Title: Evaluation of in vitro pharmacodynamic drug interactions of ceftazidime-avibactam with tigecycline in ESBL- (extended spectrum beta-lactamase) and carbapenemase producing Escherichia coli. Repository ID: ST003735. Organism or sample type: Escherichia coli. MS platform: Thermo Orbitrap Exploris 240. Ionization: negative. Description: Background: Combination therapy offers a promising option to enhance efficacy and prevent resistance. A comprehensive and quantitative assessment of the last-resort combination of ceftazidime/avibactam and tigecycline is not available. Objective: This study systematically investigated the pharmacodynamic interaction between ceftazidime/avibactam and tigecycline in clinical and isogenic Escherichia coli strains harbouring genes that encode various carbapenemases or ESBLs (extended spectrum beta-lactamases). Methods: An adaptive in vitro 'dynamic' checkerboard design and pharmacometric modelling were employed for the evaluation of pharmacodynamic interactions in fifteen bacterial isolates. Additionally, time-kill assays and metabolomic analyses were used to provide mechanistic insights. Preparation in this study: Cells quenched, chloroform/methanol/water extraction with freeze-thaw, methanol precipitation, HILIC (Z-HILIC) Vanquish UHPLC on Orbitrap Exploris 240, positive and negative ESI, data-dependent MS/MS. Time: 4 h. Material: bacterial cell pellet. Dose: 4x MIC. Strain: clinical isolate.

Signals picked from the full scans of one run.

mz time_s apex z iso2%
76.611 55 3.4e5 - -
434.760 55 2.9e5 2 -
79.502 55 2.0e5 - -
123.902 55 2.0e5 - -
133.014 55 1.4e5 - -
306.077 55 1.4e5 - -
712.491 55 1.3e5 - -
166.984 55 1.3e5 - -
816.539 55 9.8e4 - -
278.126 55 9.6e4 - -
172.958 55 9.6e4 - -
166.055 55 9.4e4 - -
871.529 55 9.2e4 - -
73.609 55 9.1e4 - -
133.992 55 9.0e4 - -
76.276 55 8.2e4 - -
62.022 55 8.0e4 - -
728.523 56 7.7e5 - -
691.511 56 4.8e5 1 -
79.615 56 4.1e5 - -
730.539 56 1.9e5 1 -
844.511 56 1.6e5 - -
82.505 56 1.3e5 - -
86.061 56 8.9e4 - -
814.524 56 8.1e4 - -
747.562 56 9.6e4 - -
732.518 56 7.7e4 - -
870.525 57 1.7e5 - -
688.461 57 9.4e4 - -
61.988 58 1.3e6 - -
691.500 58 2.3e5 - -
137.105 58 1.3e5 - -
102.056 59 1.1e5 - -
134.895 60 7.6e5 - -
354.204 60 2.3e5 1 -
390.181 60 1.8e5 1 33
121.030 60 1.1e5 - -
372.160 60 9.5e4 - -
121.089 60 8.8e4 - -
641.090 60 7.6e4 - -
61.988 61 1.5e6 - -
374.173 61 1.0e5 - -
277.156 61 9.4e4 - -
249.136 62 5.1e5 1 -
271.167 62 1.3e5 - -
285.146 62 7.6e4 - -
340.188 63 1.4e6 1 -
376.165 63 1.0e6 1 34
403.184 63 4.3e5 1 -
342.240 63 3.4e5 - -
340.119 63 3.3e5 1 -
187.098 63 2.1e5 1 -
378.217 63 1.4e5 - -
189.113 63 1.0e5 - -
199.098 63 9.9e4 - -
159.103 63 9.9e4 - -
145.087 63 9.1e4 - -
200.093 63 7.8e4 - -
203.129 63 7.4e4 - -
141.017 63 1.1e6 - -
129.056 63 1.0e6 - -
243.172 63 4.8e5 1 -
156.991 63 2.2e5 - -
314.209 63 2.1e5 1 -
263.140 63 8.2e4 - -
202.109 63 8.0e4 - -
330.204 64 1.4e5 - -
173.082 64 8.1e4 - -
229.156 65 2.4e5 - -
241.120 65 1.3e5 - -
134.895 66 9.7e5 - -
135.895 66 1.2e5 - -
136.892 66 2.9e5 - -
134.895 68 8.1e5 - -
165.041 68 7.9e4 - -
171.832 69 8.7e4 - -
106.041 70 9.8e5 - -
352.214 70 3.2e5 - -
338.198 70 8.5e4 - -
169.834 70 2.9e5 - -
167.837 71 3.4e5 - -
171.832 71 1.2e5 - -
194.906 73 2.3e5 - -
146.966 74 1.3e5 - -
160.936 74 9.9e4 - -
100.934 75 3.3e5 - -
154.948 75 2.6e5 - -
328.169 75 2.4e5 1 -
79.615 75 1.4e5 - -
311.296 75 9.7e4 - -
172.958 75 8.5e5 - -
196.995 75 4.2e5 - -
76.500 75 4.2e5 - -
89.025 75 2.5e5 - -
213.150 75 1.8e5 - -
79.391 75 1.7e5 - -
664.483 75 1.6e5 - -
674.476 75 1.6e5 1 -
136.991 75 1.4e5 - -
770.495 75 1.2e5 - -
634.445 75 1.1e5 - -
76.611 75 9.8e4 - -
173.958 75 9.6e4 - -
692.514 75 8.6e4 - -
337.236 75 7.5e4 - -
253.111 76 6.5e5 - -
239.126 76 4.7e5 - -
363.185 76 2.2e5 - -
255.100 76 1.9e5 - -
277.148 76 1.7e5 - -
434.760 76 1.4e5 - -
740.524 76 7.6e4 1 -
107.036 76 1.7e6 - -
145.052 76 1.3e6 - -
107.045 76 1.1e6 - -
92.026 76 7.4e5 - -
131.036 76 6.7e5 - -
120.057 76 5.7e5 - -
97.041 76 4.2e5 - -
90.010 76 3.0e5 - -
136.052 76 2.3e5 - -
148.052 76 2.3e5 - -
150.067 76 1.7e5 - -
156.002 76 1.3e5 - -
257.961 76 9.5e4 - -
84.028 76 8.3e4 - -
295.158 76 7.6e4 - -
119.017 77 7.3e5 - -
179.038 77 4.5e5 - -
94.981 77 3.8e5 - -
61.989 77 2.5e5 - -
130.944 77 2.2e5 - -
249.150 77 1.7e5 - -
334.939 77 1.4e5 - -
292.946 77 1.3e5 - -
166.984 77 1.3e5 - -
676.492 77 8.9e4 - -
796.510 77 8.3e4 - -
155.002 78 2.2e6 - -
265.148 78 9.6e5 1 6
232.925 78 8.3e5 - -
256.961 78 5.7e5 - -
379.253 78 1.7e5 - -
235.122 78 1.5e5 - -
337.206 78 1.3e5 - -
420.745 78 1.2e5 - -
280.998 78 7.7e4 - -
292.892 78 3.6e5 - -
351.221 78 3.0e5 1 38
208.935 78 1.6e5 - -
221.031 78 1.3e5 - -
194.974 78 7.5e4 - -
210.932 78 7.4e4 - -
309.175 79 3.3e5 1 -
310.902 79 3.0e5 - -
117.929 79 1.9e5 - -
341.196 79 1.8e5 - -
185.084 79 1.7e5 - -
233.924 79 1.5e5 - -
87.009 79 1.1e5 - -
279.111 79 9.8e4 - -
121.029 79 9.5e4 - -
314.928 79 9.3e4 - -
254.116 79 9.0e4 - -
201.078 79 8.2e4 - -
436.242 79 7.4e4 - -
225.090 80 3.8e5 - -
252.100 80 3.1e5 - -
200.094 80 2.7e5 - -
239.105 80 2.4e5 - -
211.074 80 2.4e5 - -
210.079 80 2.0e5 - -
189.078 80 2.0e5 - -
216.089 80 1.5e5 - -
253.121 80 9.2e4 - -
226.110 80 8.0e4 - -
172.071 80 8.0e4 - -
91.030 80 1.5e6 - -
173.084 80 2.4e5 - -
114.935 80 1.3e5 - -
397.227 80 1.3e5 - -
117.020 80 1.1e5 - -
214.074 80 1.0e5 - -
187.082 80 9.6e4 - -
377.237 80 8.4e4 - -
293.891 80 7.5e4 - -
145.052 81 2.1e6 - -
109.041 81 1.4e6 - -
133.052 81 1.1e6 - -
130.041 81 9.7e5 - -
118.041 81 9.1e5 - -
120.057 81 8.9e5 - -
132.057 81 8.2e5 - -
147.068 81 6.8e5 - -
148.052 81 3.7e5 - -
105.046 81 2.9e5 - -
138.067 81 2.9e5 - -
123.057 81 2.7e5 - -
150.067 81 2.5e5 - -
144.057 81 2.3e5 - -
134.073 81 1.9e5 - -
135.068 81 1.8e5 - -
134.060 81 1.7e5 - -
149.047 81 1.7e5 - -
81.046 81 1.4e5 - -
219.103 81 9.4e4 - -
80.026 81 9.0e4 - -
131.036 82 6.9e5 - -
340.204 82 5.0e5 - -
225.111 82 4.7e5 - -
185.155 82 3.2e5 - -
241.085 82 1.8e5 - -
263.133 82 1.4e5 - -
319.232 82 1.1e5 - -
230.105 82 7.7e4 - -
144.111 83 8.9e5 - -
239.096 83 4.4e5 - -
349.169 83 2.6e5 - -
166.055 83 2.5e5 - -
305.216 83 2.1e5 1 -
75.009 83 1.0e5 - -
299.259 83 1.8e5 - -
722.495 83 8.9e4 - -
381.232 83 8.6e4 - -
315.254 84 1.2e5 - -
699.980 84 1.0e5 - -
700.988 85 2.6e5 - -
263.129 85 2.2e5 - -
227.166 85 1.1e5 - -
234.922 85 1.0e5 - -
153.092 85 1.9e5 - -
337.185 85 1.1e5 - -
156.999 85 1.0e5 - -
162.983 85 9.6e4 - -
285.244 85 9.0e4 - -
307.155 85 8.2e4 - -
169.124 86 3.4e5 - -
61.995 86 7.8e4 - -
90.010 87 1.1e6 - -
99.020 87 7.9e5 - -
108.020 87 6.4e5 - -
65.999 87 5.9e5 - -
100.999 87 5.2e5 - -
69.010 87 4.9e5 - -
122.036 87 4.5e5 - -
201.113 87 4.5e5 - -
106.039 87 2.0e5 - -
115.015 87 1.4e5 - -
323.169 87 1.3e5 - -
193.023 87 9.8e4 - -
86.025 87 9.0e4 - -
61.021 87 8.2e4 - -
173.084 87 2.9e5 - -
389.165 87 1.2e5 - -
73.295 87 8.6e4 - -
369.302 87 8.1e4 - -
674.970 87 7.6e4 - -
271.228 88 3.9e5 1 -
467.142 88 3.3e5 1 -
701.493 88 2.8e5 - -
687.980 88 2.6e5 - -
431.211 88 1.6e5 - -
257.213 88 1.3e5 - -
110.044 88 9.4e4 - -
405.204 88 8.0e4 - -
587.359 88 8.5e5 1 8
329.153 88 8.0e5 1 32
220.147 88 6.2e5 1 -
191.108 88 5.3e5 - -
291.200 88 4.0e5 - -
356.172 88 2.5e5 1 -
375.180 88 2.5e5 - -
715.004 88 2.4e5 - -
282.099 88 2.4e5 - -
499.237 88 1.6e5 - -
307.159 88 1.4e5 - -
603.354 88 1.4e5 - -
427.186 88 1.1e5 - -
125.061 88 8.3e4 - -
339.164 88 7.6e4 - -
205.160 89 2.3e5 - -
269.212 89 2.2e5 - -
233.155 89 1.4e5 - -
298.130 89 1.4e5 - -
713.495 89 1.3e5 2 -
283.138 89 9.3e4 - -
372.167 89 8.1e4 - -
311.187 90 1.5e6 1 -
199.134 90 3.4e5 - -
469.365 90 2.2e5 1 -
165.078 90 1.7e5 - -
335.154 90 1.4e5 - -
167.108 90 1.3e5 - -
112.017 90 9.9e4 - -
341.270 90 9.5e4 - -
241.181 90 8.5e4 - -
174.067 90 8.1e4 - -
82.041 90 7.2e5 - -
155.108 90 5.5e5 - -
138.067 90 3.7e5 - -
277.185 90 3.4e5 - -
673.463 90 2.4e5 - -
135.068 90 1.9e5 - -
164.047 90 1.8e5 - -
321.171 90 1.1e5 - -
325.148 90 9.7e4 - -
131.036 91 2.0e6 - -
92.026 91 2.0e6 - -
109.041 91 1.9e6 - -
130.041 91 1.8e6 - -
186.079 91 1.7e6 1 -
133.052 91 1.6e6 - -
157.052 91 1.6e6 - -
118.041 91 1.4e6 - -
171.068 91 1.4e6 - -
172.063 91 1.4e6 - -
132.057 91 1.4e6 - -
163.063 91 1.3e6 - -
124.052 91 1.2e6 - -
120.057 91 1.1e6 - -
213.090 91 1.1e6 - -
121.052 91 1.1e6 - -
159.068 91 1.1e6 1 -
116.026 91 1.0e6 - -
65.999 91 9.0e5 - -
147.068 91 8.8e5 1 -
198.079 91 8.8e5 - -
225.090 91 8.7e5 - -
104.026 91 7.9e5 - -
67.030 91 7.5e5 - -
107.038 91 6.8e5 - -
122.036 91 6.8e5 - -
82.030 91 5.5e5 - -
184.063 91 5.3e5 - -
237.090 91 5.2e5 - -
136.052 91 5.1e5 - -
134.036 91 5.1e5 - -
105.046 91 5.0e5 - -
205.073 91 4.8e5 - -
97.041 91 4.4e5 - -
148.052 91 4.3e5 - -
95.025 91 4.3e5 - -
210.079 91 4.2e5 - -
175.063 91 4.1e5 - -
96.057 91 4.0e5 - -
196.063 91 4.0e5 - -
150.067 91 4.0e5 - -
161.084 91 4.0e5 - -
155.037 91 4.0e5 - -
79.030 91 4.0e5 - -
212.094 91 4.0e5 - -
183.068 91 3.8e5 - -
211.074 91 3.7e5 - -
185.083 91 3.7e5 - -
188.094 91 3.6e5 - -
189.078 91 3.5e5 - -
123.057 91 3.4e5 - -
89.015 91 3.4e5 - -
143.036 91 3.4e5 - -
169.052 91 3.4e5 - -
227.105 91 3.3e5 - -
174.079 91 3.2e5 - -
243.197 91 3.1e5 - -
177.078 91 3.1e5 - -
110.036 91 3.1e5 - -
144.057 91 2.9e5 - -
223.074 91 2.8e5 - -
190.074 91 2.7e5 - -
134.060 91 2.7e5 - -
134.073 91 2.7e5 - -
162.079 91 2.6e5 - -
117.021 91 2.6e5 - -
146.073 91 2.6e5 - -
214.074 91 2.4e5 - -
187.063 91 2.4e5 - -
156.057 91 2.4e5 - -
108.057 91 2.4e5 - -
161.047 91 2.4e5 - -
142.041 91 2.3e5 - -
119.036 91 2.3e5 - -
251.105 91 2.3e5 - -
201.090 91 2.3e5 - -
160.063 91 2.2e5 - -
162.067 91 2.2e5 - -
202.074 91 2.2e5 - -
204.089 91 2.2e5 - -
188.058 91 2.1e5 - -
200.058 91 2.1e5 - -
173.047 91 2.1e5 - -
224.094 91 2.1e5 - -
187.074 91 2.0e5 - -
199.074 91 2.0e5 - -
291.111 91 1.9e5 - -
148.063 91 1.9e5 - -
80.025 91 1.9e5 - -
81.046 91 1.8e5 - -
243.100 91 1.8e5 - -
215.105 91 1.7e5 - -
158.073 91 1.6e5 - -
229.084 91 1.6e5 - -
